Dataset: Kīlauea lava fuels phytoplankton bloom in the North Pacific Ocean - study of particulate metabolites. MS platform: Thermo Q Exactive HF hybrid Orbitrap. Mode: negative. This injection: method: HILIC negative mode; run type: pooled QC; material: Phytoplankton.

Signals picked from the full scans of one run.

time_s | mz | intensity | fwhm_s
1001 | 120.9537 | 7.5e4 | 5
1002 | 195.9310 | 7.8e4 | 5
1003 | 60.9572 | 1.3e5 | 9
1003 | 171.1383 | 1.3e5 | 20
1003 | 227.7193 | 1.1e5 | 28
1003 | 264.9430 | 6.5e4 | 6
1004 | 156.9957 | 8.5e4 | 20
1006 | 92.0243 | 1.2e5 | 15
1006 | 61.0090 | 1.2e5 | 37
1006 | 61.0367 | 7.7e4 | 6
1007 | 65.0132 | 1.4e5 | 11
1007 | 227.7212 | 1.2e5 | 83
1008 | 120.9538 | 7.2e4 | 7
1010 | 145.0511 | 2.7e5 | 14
1010 | 91.0290 | 2.2e5 | 10
1010 | 132.0557 | 2.1e5 | 22
1010 | 148.0508 | 1.4e5 | 11
1010 | 98.0236 | 1.3e5 | 48
1010 | 111.0189 | 1.1e5 | 11
1012 | 150.9497 | 8.6e4 | 22
1012 | 240.8709 | 7.6e4 | 6
1012 | 157.0117 | 5.0e4 | 10
1014 | 207.9530 | 9.1e4 | 21
1014 | 172.9763 | 4.6e4 | 8
1015 | 60.9665 | 1.1e5 | 18
1015 | 256.2364 | 7.1e4 | 8
1016 | 164.9343 | 9.9e4 | 19
1016 | 199.1699 | 8.4e4 | 20
1016 | 350.8679 | 7.1e4 | 9
1016 | 93.9596 | 6.5e4 | 10
1017 | 109.9410 | 9.6e4 | 43
1018 | 61.0037 | 1.6e5 | 16
1019 | 61.0359 | 1.3e5 | 24
1020 | 60.9786 | 1.1e5 | 19
1020 | 212.8726 | 5.1e4 | 8
1021 | 125.8991 | 3.3e5 | 81
1021 | 162.9761 | 7.9e4 | 8
1021 | 150.9497 | 7.3e4 | 7
1022 | 216.8301 | 5.3e4 | 6
1023 | 214.0813 | 2.4e5 | 13
1023 | 132.8670 | 7.4e4 | 21
1024 | 60.8694 | 3.4e5 | 10
1024 | 256.2365 | 7.4e4 | 8
1025 | 61.0169 | 1.2e5 | 16
1025 | 68.0129 | 1.1e5 | 8
1026 | 212.8344 | 1.1e5 | 10
1027 | 114.9352 | 3.5e5 | 14
1029 | 109.0397 | 2.4e5 | 4
1029 | 207.9531 | 7.2e4 | 9
1030 | 61.0271 | 2.2e5 | 32
1030 | 560.8769 | 1.1e5 | 20
1030 | 214.8325 | 9.1e4 | 32
1030 | 199.1699 | 6.2e4 | 18
1031 | 348.8699 | 2.9e5 | 30
1031 | 61.0269 | 1.8e5 | 41
1031 | 228.0701 | 1.1e5 | 69
1032 | 118.0402 | 7.2e4 | 5
1032 | 270.0662 | 6.8e4 | 32
1032 | 129.0547 | 8.1e4 | 39
1032 | 89.0232 | 6.9e4 | 11
1034 | 61.0176 | 1.1e5 | 5
1035 | 98.0237 | 7.3e4 | 14
1036 | 60.9671 | 7.5e4 | 5
1038 | 214.0803 | 2.4e5 | 55
1038 | 61.0104 | 1.3e5 | 21
1038 | 174.9405 | 1.1e5 | 21
1039 | 165.0187 | 1.7e5 | 15
1039 | 227.7230 | 1.2e5 | 30
1039 | 283.6296 | 8.5e4 | 181
1041 | 115.0754 | 2.4e5 | 304
1041 | 118.9318 | 6.7e4 | 10
1041 | 161.9795 | 5.2e4 | 8
1042 | 209.0088 | 2.8e5 | 7
1042 | 135.9817 | 8.7e4 | 25
1042 | 272.8836 | 8.1e4 | 11
1042 | 85.0283 | 5.8e4 | 18
1043 | 118.9258 | 2.3e5 | 15
1043 | 155.9996 | 1.5e5 | 174
1043 | 133.0174 | 9.6e4 | 58
1044 | 143.9147 | 2.3e5 | 16
1044 | 136.8908 | 2.0e5 | 9
1044 | 195.9055 | 2.0e5 | 17
1044 | 60.9723 | 7.6e4 | 12
1044 | 192.9109 | 6.9e4 | 15
1044 | 216.8535 | 1.2e5 | 7
1044 | 316.8908 | 9.6e4 | 18
1045 | 109.0397 | 2.6e5 | 13
1045 | 87.0076 | 7.6e4 | 10
1045 | 238.9128 | 6.6e4 | 7
1045 | 92.0242 | 6.6e4 | 4
1046 | 264.9432 | 9.5e4 | 39
1046 | 100.9248 | 7.0e4 | 10
1047 | 134.9596 | 8.2e4 | 27
1049 | 60.9567 | 2.0e5 | 31
1050 | 61.0170 | 1.0e5 | 10
1052 | 60.9475 | 1.5e5 | 8
1053 | 148.0508 | 8.2e4 | 7
1054 | 205.1595 | 2.7e5 | 266
1054 | 60.9732 | 1.2e5 | 5
1055 | 91.0290 | 2.2e5 | 9
1055 | 145.0511 | 1.2e5 | 9
1055 | 92.0242 | 1.0e5 | 5
1055 | 60.9742 | 1.0e5 | 23
1056 | 98.0236 | 7.6e4 | 6
1056 | 112.9846 | 6.7e4 | 9
1058 | 89.0232 | 9.4e4 | 24
1058 | 138.0188 | 8.9e4 | 97
1058 | 256.2365 | 5.6e4 | 7
1060 | 61.1147 | 3.5e5 | 10
1060 | 109.9410 | 8.0e4 | 17
1060 | 199.1699 | 6.6e4 | 17
1061 | 60.8699 | 3.4e5 | 7
1061 | 212.8726 | 5.7e4 | 6
1062 | 107.9331 | 6.5e4 | 9
1063 | 61.0094 | 1.1e5 | 72
1064 | 118.0401 | 2.0e5 | 9
1064 | 121.0509 | 2.0e5 | 5
1064 | 130.0401 | 1.3e5 | 9
1064 | 98.0236 | 9.2e4 | 18
1064 | 136.0507 | 8.0e4 | 11
1066 | 93.0334 | 2.6e5 | 332
1066 | 61.0271 | 1.9e5 | 11
1066 | 118.9259 | 6.8e4 | 11
1067 | 83.0239 | 3.5e5 | 7
1067 | 210.9080 | 9.1e4 | 25
1067 | 164.9346 | 6.6e4 | 14
1068 | 60.8694 | 3.1e5 | 9
1068 | 68.0129 | 1.3e5 | 10
1068 | 140.9647 | 1.3e5 | 56
1068 | 81.0446 | 1.0e5 | 10
1068 | 96.9763 | 9.0e4 | 19
1068 | 87.0076 | 7.6e4 | 16
1068 | 117.0911 | 5.7e4 | 6
1068 | 61.1147 | 3.5e5 | 12
1069 | 173.1038 | 2.7e5 | 19
1070 | 156.9423 | 1.0e5 | 14
1071 | 131.0816 | 9.0e4 | 24
1072 | 98.9657 | 1.2e5 | 14
1072 | 134.9597 | 1.1e5 | 30
1073 | 61.0169 | 1.6e5 | 17
1077 | 213.0736 | 2.6e5 | 9
1077 | 61.0270 | 2.0e5 | 28
1078 | 256.2363 | 5.3e4 | 7
1080 | 117.0183 | 6.2e4 | 9
1081 | 108.9364 | 7.9e4 | 16
1081 | 162.9761 | 7.1e4 | 7
1082 | 214.8325 | 9.6e4 | 53
1082 | 156.9959 | 7.2e4 | 7
1084 | 109.0397 | 2.1e5 | 6
1084 | 143.1069 | 2.0e5 | 171
1084 | 135.9817 | 8.5e4 | 20
1086 | 263.9121 | 7.3e4 | 11
1087 | 63.9995 | 8.2e4 | 9
1088 | 61.0051 | 9.0e4 | 19
1089 | 117.0183 | 6.5e4 | 10
1090 | 129.0547 | 6.9e4 | 18
1092 | 214.0803 | 2.9e5 | 23
1092 | 61.0093 | 1.1e5 | 12
1092 | 162.9762 | 9.4e4 | 19
1092 | 60.9785 | 8.6e4 | 14
1092 | 108.9364 | 8.0e4 | 9
1093 | 60.9740 | 1.2e5 | 41
1093 | 326.8759 | 7.4e4 | 12
1093 | 87.0075 | 6.6e4 | 15
1093 | 114.9352 | 3.5e5 | 29
1094 | 61.0360 | 1.2e5 | 9
1094 | 98.9657 | 1.1e5 | 16
1094 | 227.7233 | 1.1e5 | 11
1094 | 135.9817 | 8.4e4 | 10
1097 | 211.2817 | 7.3e4 | 8
1098 | 109.9409 | 7.3e4 | 5
1099 | 123.7798 | 4.1e4 | 10
1100 | 125.8991 | 3.2e5 | 175
1101 | 152.9168 | 1.1e5 | 5
1101 | 212.8345 | 9.7e4 | 15
1102 | 61.0169 | 1.9e5 | 14
1102 | 256.2366 | 6.4e4 | 6
1103 | 60.9475 | 1.7e5 | 19
1103 | 61.0360 | 1.5e5 | 6
1103 | 66.0086 | 8.8e4 | 7
1106 | 108.9363 | 5.7e4 | 6
1106 | 111.0189 | 5.9e4 | 10
1107 | 96.9761 | 6.9e4 | 6
1108 | 263.9119 | 6.0e4 | 6
1109 | 60.8693 | 3.3e5 | 5
1111 | 94.9559 | 8.8e4 | 34
1112 | 61.0274 | 1.5e5 | 7
1112 | 227.7214 | 1.4e5 | 49
1112 | 129.0548 | 9.6e4 | 7
1113 | 92.0494 | 1.8e5 | 23
1113 | 211.2817 | 7.5e4 | 19
1113 | 157.0118 | 5.4e4 | 12
1114 | 228.0701 | 1.1e5 | 66
1114 | 270.0661 | 8.4e4 | 61
1114 | 283.6297 | 8.4e4 | 46
1115 | 214.0790 | 2.2e5 | 10
1115 | 145.0511 | 1.7e5 | 9
1115 | 82.0287 | 1.3e5 | 7
1115 | 98.9657 | 1.3e5 | 27
1115 | 87.0076 | 8.2e4 | 68
